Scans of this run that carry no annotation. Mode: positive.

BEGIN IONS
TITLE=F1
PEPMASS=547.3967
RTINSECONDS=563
117.072 3
165.095 3
193.012 88
194.015 14
195.016 3
210.193 3
211.027 11
257.151 4
305.136 100
306.142 15
323.144 9
494.007 3
545.376 3
545.412 4
END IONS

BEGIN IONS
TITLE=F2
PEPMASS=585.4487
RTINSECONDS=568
109.067 4
122.072 3
165.097 4
280.268 5
311.308 4
319.020 3
327.341 5
333.173 6
455.999 4
475.984 4
529.397 7
558.021 25
583.493 5
585.448 100
END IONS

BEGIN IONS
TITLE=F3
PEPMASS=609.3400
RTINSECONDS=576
135.117 7
147.117 7
159.108 6
224.151 6
293.088 6
308.299 10
309.298 9
311.293 11
324.284 6
341.314 7
443.380 6
552.657 6
606.503 7
609.341 100
END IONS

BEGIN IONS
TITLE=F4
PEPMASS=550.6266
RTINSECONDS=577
107.087 7
134.103 5
142.065 6
174.144 5
231.097 7
278.283 6
282.278 6
298.353 6
313.285 6
347.178 7
443.126 7
477.282 5
494.003 8
550.625 100
END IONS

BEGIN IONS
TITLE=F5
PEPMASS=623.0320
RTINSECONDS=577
289.945 7
331.954 11
351.959 7
393.971 20
413.978 14
415.973 15
455.988 18
457.985 7
475.993 25
477.989 41
540.006 98
541.008 11
558.016 34
623.031 100
END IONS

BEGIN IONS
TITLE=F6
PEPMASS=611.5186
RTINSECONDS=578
95.086 7
139.153 5
265.178 5
281.053 4
283.256 6
311.244 5
325.298 4
328.334 6
355.072 8
609.345 25
609.489 7
611.518 100
END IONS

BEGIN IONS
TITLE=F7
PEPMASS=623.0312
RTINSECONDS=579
289.943 6
331.955 9
351.959 9
393.970 19
413.977 12
415.972 14
455.987 17
457.984 7
475.994 21
477.989 37
540.006 91
541.007 11
558.017 33
623.032 100
END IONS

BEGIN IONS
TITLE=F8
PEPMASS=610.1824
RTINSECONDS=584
167.054 35
239.095 50
266.995 20
285.009 88
286.011 37
299.060 81
300.064 16
303.020 32
355.071 100
356.067 26
357.079 17
359.036 15
419.003 21
419.998 21
END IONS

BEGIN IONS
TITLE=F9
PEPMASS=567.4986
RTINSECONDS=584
195.115 4
281.291 13
282.279 86
283.281 16
284.286 6
299.304 16
309.322 6
310.310 63
311.314 26
327.338 16
343.002 4
385.291 4
565.479 7
567.497 100
END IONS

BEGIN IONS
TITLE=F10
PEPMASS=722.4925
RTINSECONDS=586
439.203 17
495.265 89
496.271 29
497.272 5
551.328 100
552.332 31
553.336 6
607.390 76
608.394 31
609.394 6
663.452 38
664.455 18
665.463 4
685.436 60
END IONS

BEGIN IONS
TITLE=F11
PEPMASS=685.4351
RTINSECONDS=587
497.272 1
685.435 100
END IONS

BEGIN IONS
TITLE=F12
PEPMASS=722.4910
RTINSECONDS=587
439.204 19
440.206 5
495.266 95
496.269 30
497.272 5
551.328 100
552.332 35
553.335 6
607.391 80
608.394 31
609.398 7
663.454 43
664.456 18
685.436 53
END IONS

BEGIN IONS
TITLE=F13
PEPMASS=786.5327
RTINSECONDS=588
123.093 5
124.087 100
125.081 29
184.072 9
439.203 7
495.264 45
496.270 14
551.325 42
552.329 15
553.334 4
607.389 34
608.394 13
663.453 25
664.454 13
END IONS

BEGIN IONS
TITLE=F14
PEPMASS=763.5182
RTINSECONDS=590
99.068 7
101.071 15
184.073 100
185.072 12
186.079 5
241.117 5
243.980 5
495.262 8
666.329 5
END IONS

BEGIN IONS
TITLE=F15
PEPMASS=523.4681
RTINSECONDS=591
124.085 4
282.282 4
523.468 100
END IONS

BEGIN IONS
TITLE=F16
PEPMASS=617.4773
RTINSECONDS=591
239.146 8
305.957 7
331.952 8
393.968 17
413.986 16
415.970 12
455.984 10
477.988 40
540.008 53
558.018 17
559.520 100
560.521 30
615.442 7
615.571 11
END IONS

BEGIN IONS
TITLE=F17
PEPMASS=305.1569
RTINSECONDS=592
192.187 5
225.004 5
264.082 6
305.156 100
END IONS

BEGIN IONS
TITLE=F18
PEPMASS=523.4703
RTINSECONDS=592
105.070 5
109.099 4
189.982 4
297.231 4
351.177 4
410.827 4
523.469 100
END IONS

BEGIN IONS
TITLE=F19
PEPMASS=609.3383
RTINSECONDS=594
132.998 5
152.057 5
211.090 5
239.093 6
282.278 6
284.264 5
299.069 5
479.499 5
607.478 5
609.341 100
END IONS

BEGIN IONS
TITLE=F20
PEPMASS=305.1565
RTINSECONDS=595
111.068 5
124.077 5
138.986 6
303.145 5
303.179 6
305.158 100
END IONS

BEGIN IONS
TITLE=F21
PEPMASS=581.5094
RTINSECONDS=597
117.967 3
135.082 3
151.979 4
282.273 6
285.099 4
311.303 3
315.290 3
324.312 4
405.226 5
579.390 3
579.504 21
581.511 100
END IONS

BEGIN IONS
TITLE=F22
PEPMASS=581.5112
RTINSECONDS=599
115.968 5
117.960 3
239.000 3
363.166 4
453.341 3
545.354 3
579.493 14
581.513 100
END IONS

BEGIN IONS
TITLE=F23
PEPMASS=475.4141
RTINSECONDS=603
107.049 100
108.053 10
134.984 3
147.080 4
149.061 39
163.112 39
164.112 6
167.074 4
205.121 4
473.351 4
473.465 3
END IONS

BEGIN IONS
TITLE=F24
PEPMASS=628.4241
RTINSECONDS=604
277.076 20
317.115 23
529.323 34
530.326 31
531.322 26
571.363 28
572.372 100
573.376 59
574.364 49
575.370 20
585.382 22
588.400 31
589.401 21
605.408 29
END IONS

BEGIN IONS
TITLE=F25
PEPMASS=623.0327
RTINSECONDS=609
287.945 6
331.953 12
351.958 11
393.969 21
413.978 14
415.972 14
455.990 19
457.984 8
475.995 24
477.991 39
540.006 100
541.007 9
558.015 35
623.032 97
END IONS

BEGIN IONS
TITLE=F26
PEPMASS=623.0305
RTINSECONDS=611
289.944 10
331.953 11
351.961 11
353.955 6
393.970 25
413.976 16
415.973 17
455.991 24
475.995 26
477.990 39
540.006 100
541.008 11
558.015 33
623.031 99
END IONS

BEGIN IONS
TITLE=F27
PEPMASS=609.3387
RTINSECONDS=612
109.099 5
133.110 7
165.076 4
209.073 4
298.981 5
302.112 4
355.073 5
360.950 4
401.274 4
606.516 4
607.428 7
609.344 100
END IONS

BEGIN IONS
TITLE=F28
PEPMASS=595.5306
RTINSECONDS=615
116.988 6
117.960 5
119.084 6
282.285 6
283.264 10
310.314 13
328.344 10
330.189 5
339.291 5
431.177 6
527.449 5
593.399 6
593.508 40
595.525 100
END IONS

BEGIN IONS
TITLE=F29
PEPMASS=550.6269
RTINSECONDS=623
123.045 7
149.048 8
181.044 7
204.982 6
229.073 7
233.075 7
282.275 7
453.981 7
464.183 6
509.976 7
547.387 11
550.627 100
END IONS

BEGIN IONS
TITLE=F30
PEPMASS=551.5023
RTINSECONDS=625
135.111 6
135.965 7
222.984 6
261.145 6
276.118 6
281.018 6
357.184 6
549.332 6
549.483 7
551.499 100
END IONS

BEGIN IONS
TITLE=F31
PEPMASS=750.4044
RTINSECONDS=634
693.349 3
709.380 100
710.381 47
711.381 48
712.380 16
713.386 3
END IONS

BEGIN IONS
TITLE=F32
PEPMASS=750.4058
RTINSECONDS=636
693.346 3
709.379 100
710.382 39
711.380 45
712.380 15
750.404 2
END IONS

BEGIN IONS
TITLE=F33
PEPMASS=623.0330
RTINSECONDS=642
267.939 7
289.944 11
331.954 15
351.960 12
393.972 23
413.980 16
415.970 15
455.989 17
475.997 18
477.991 33
540.006 98
541.008 14
558.017 34
623.032 100
END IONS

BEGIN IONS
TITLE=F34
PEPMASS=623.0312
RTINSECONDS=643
331.951 19
333.946 10
353.958 9
393.972 20
413.975 15
455.986 21
457.984 11
475.996 26
477.992 42
540.006 100
541.011 15
558.015 42
621.417 10
623.032 99
END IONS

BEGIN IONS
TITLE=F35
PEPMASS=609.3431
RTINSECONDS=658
158.967 4
178.056 4
331.014 4
607.524 4
609.339 100
END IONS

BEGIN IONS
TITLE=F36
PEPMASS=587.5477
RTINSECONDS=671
111.057 6
158.013 6
204.981 5
247.060 5
359.876 5
493.224 7
558.014 5
585.428 6
587.546 100
END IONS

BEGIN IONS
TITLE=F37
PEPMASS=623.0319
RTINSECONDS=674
331.957 11
349.969 10
351.958 13
391.974 12
393.970 37
415.975 18
455.987 27
475.996 33
477.989 43
540.008 89
540.997 15
558.013 37
602.005 12
623.029 100
END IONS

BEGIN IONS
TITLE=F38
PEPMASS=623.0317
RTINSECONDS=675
331.956 23
351.961 13
353.953 17
373.958 11
393.965 12
413.980 18
415.970 19
455.987 32
475.990 45
477.991 56
540.003 100
541.010 17
558.019 46
623.031 89
END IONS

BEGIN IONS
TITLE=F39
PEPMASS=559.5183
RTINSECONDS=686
117.962 7
559.513 100
END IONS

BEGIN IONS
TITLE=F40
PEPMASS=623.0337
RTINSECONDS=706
287.944 14
331.954 22
351.959 10
393.973 17
413.985 18
415.974 22
455.993 14
475.992 28
477.992 29
540.008 97
541.014 15
558.015 27
621.420 16
623.032 100
END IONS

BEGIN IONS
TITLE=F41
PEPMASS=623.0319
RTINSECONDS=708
125.993 11
204.980 11
248.976 9
331.955 14
393.967 26
413.979 14
415.982 15
455.985 21
475.997 22
477.982 44
540.006 100
558.017 31
621.403 15
623.028 94
END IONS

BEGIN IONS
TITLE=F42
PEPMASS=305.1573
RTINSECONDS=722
117.959 6
137.087 5
153.098 4
157.077 4
170.028 4
173.077 4
191.180 4
212.235 11
233.061 4
284.291 5
303.136 6
305.157 100
END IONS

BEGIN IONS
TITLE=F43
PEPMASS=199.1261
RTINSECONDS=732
132.956 6
138.061 4
148.976 49
150.975 13
153.050 8
153.084 5
154.053 9
156.176 6
159.068 5
169.077 11
173.033 4
181.114 100
182.118 19
183.069 5
END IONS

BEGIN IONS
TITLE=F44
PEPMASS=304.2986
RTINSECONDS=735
97.079 3
120.955 3
121.969 4
123.110 3
156.138 3
161.108 3
188.956 3
190.864 3
205.021 4
212.236 63
213.240 11
284.289 4
302.304 20
304.299 100
END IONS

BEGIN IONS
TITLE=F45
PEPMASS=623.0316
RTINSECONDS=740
282.883 6
331.953 12
351.959 7
393.971 21
413.976 12
415.973 11
455.988 18
457.982 6
475.994 20
477.988 37
540.006 97
541.009 12
558.017 30
623.032 100
END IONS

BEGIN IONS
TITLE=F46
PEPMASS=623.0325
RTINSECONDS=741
289.943 6
331.953 9
351.959 8
353.956 6
393.970 19
413.976 13
415.971 12
455.988 14
475.995 21
477.990 35
540.006 100
541.010 9
558.016 32
623.032 94
END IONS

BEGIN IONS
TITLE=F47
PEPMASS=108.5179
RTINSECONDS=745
99.949 100
END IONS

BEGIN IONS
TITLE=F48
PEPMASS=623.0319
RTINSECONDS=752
289.943 7
331.954 10
351.959 8
353.956 5
393.970 20
413.976 15
415.972 14
455.988 19
475.993 23
477.988 39
540.006 100
541.007 11
558.016 34
623.032 100
END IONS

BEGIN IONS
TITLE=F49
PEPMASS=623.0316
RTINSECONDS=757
289.943 6
331.953 9
351.960 7
393.971 15
413.976 11
415.972 11
455.986 15
457.982 6
475.993 18
477.988 34
540.006 93
541.008 12
558.016 29
623.031 100
END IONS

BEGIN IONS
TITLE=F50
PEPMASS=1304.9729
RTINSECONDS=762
622.030 13
683.950 11
685.954 7
701.961 100
702.976 16
703.961 37
704.960 6
705.982 8
711.948 11
713.927 4
724.974 4
739.973 6
851.912 4
1304.968 19
END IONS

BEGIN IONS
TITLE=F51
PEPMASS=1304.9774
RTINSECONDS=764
266.907 5
622.027 30
681.956 6
683.963 12
701.963 100
702.968 20
703.963 49
705.973 11
711.963 6
725.993 5
754.663 6
851.893 5
998.916 6
1304.963 33
END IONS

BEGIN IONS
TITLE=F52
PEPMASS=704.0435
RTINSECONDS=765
221.932 5
250.941 5
266.916 5
551.377 6
602.022 17
622.027 16
623.020 7
644.010 100
645.009 16
657.988 6
END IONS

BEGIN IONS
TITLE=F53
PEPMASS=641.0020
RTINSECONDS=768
250.934 7
463.732 10
511.709 6
537.754 6
540.016 6
541.994 5
602.025 100
603.022 9
618.243 6
641.005 15
END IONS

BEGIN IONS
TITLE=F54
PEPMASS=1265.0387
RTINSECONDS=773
622.026 21
644.011 100
645.008 13
1046.512 3
END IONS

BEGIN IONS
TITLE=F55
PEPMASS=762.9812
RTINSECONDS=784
477.983 9
518.005 8
540.001 37
602.020 27
622.034 10
676.960 9
677.965 58
693.958 12
695.975 100
696.988 12
711.968 10
721.953 36
739.965 36
740.981 14
END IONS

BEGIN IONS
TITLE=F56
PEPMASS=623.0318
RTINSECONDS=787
289.945 6
331.954 11
351.961 7
393.971 22
413.976 14
415.971 14
455.988 21
457.984 7
475.994 21
477.989 36
540.006 100
541.009 12
558.017 33
623.032 99
END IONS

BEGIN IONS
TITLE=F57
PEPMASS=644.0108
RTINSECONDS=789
445.713 6
456.001 9
540.002 6
568.156 6
602.024 34
603.040 6
621.924 5
641.505 5
644.011 100
END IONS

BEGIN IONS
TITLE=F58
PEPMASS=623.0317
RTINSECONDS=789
289.942 5
331.954 8
351.960 5
393.971 17
413.977 10
415.971 12
455.988 16
457.983 5
475.993 19
477.990 34
540.006 91
541.008 12
558.016 32
623.032 100
END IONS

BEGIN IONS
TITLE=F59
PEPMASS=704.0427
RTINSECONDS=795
582.004 9
602.017 14
603.023 4
644.014 100
645.007 11
685.972 6
END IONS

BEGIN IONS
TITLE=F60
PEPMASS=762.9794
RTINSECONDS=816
477.989 22
519.998 12
540.005 18
602.023 50
622.031 13
655.951 13
677.961 61
678.958 22
695.978 100
719.964 20
721.954 63
722.961 11
737.974 10
739.963 59
END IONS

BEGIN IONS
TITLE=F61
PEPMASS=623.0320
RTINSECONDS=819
289.944 7
331.954 11
351.959 10
393.970 22
413.976 14
415.971 14
455.987 19
457.982 6
475.994 23
477.990 39
540.006 100
541.008 12
558.016 34
623.032 98
END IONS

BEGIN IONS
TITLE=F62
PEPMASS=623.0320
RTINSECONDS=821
289.944 6
331.953 10
351.960 7
393.971 21
413.976 14
415.973 14
455.988 18
457.983 6
475.993 22
477.989 38
540.007 96
541.010 12
558.017 35
623.032 100
END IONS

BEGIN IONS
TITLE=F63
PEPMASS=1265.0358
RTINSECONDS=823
177.086 5
622.022 14
644.012 100
645.015 16
END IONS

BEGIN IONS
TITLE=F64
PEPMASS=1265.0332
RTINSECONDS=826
622.029 14
644.013 100
645.013 13
818.307 4
END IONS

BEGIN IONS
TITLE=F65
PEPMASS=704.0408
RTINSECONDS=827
289.001 5
431.156 4
582.024 7
602.023 20
623.033 6
644.009 100
645.014 14
END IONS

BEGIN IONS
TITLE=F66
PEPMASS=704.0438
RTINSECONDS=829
582.021 5
602.019 27
622.038 9
644.012 100
645.016 16
END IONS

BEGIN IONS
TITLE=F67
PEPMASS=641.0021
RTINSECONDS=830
254.933 10
268.994 11
324.966 10
538.006 17
540.001 15
602.025 100
603.019 35
622.031 12
END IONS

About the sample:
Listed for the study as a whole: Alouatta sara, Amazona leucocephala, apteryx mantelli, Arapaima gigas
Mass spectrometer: maXis
Method: Kinetex Polar C18, qTOF maXis, positive mode
Extract: methanol, 6x diluted
Project: FB-IIN-GNPS Bile acids animal extracts 88 pos
Accession: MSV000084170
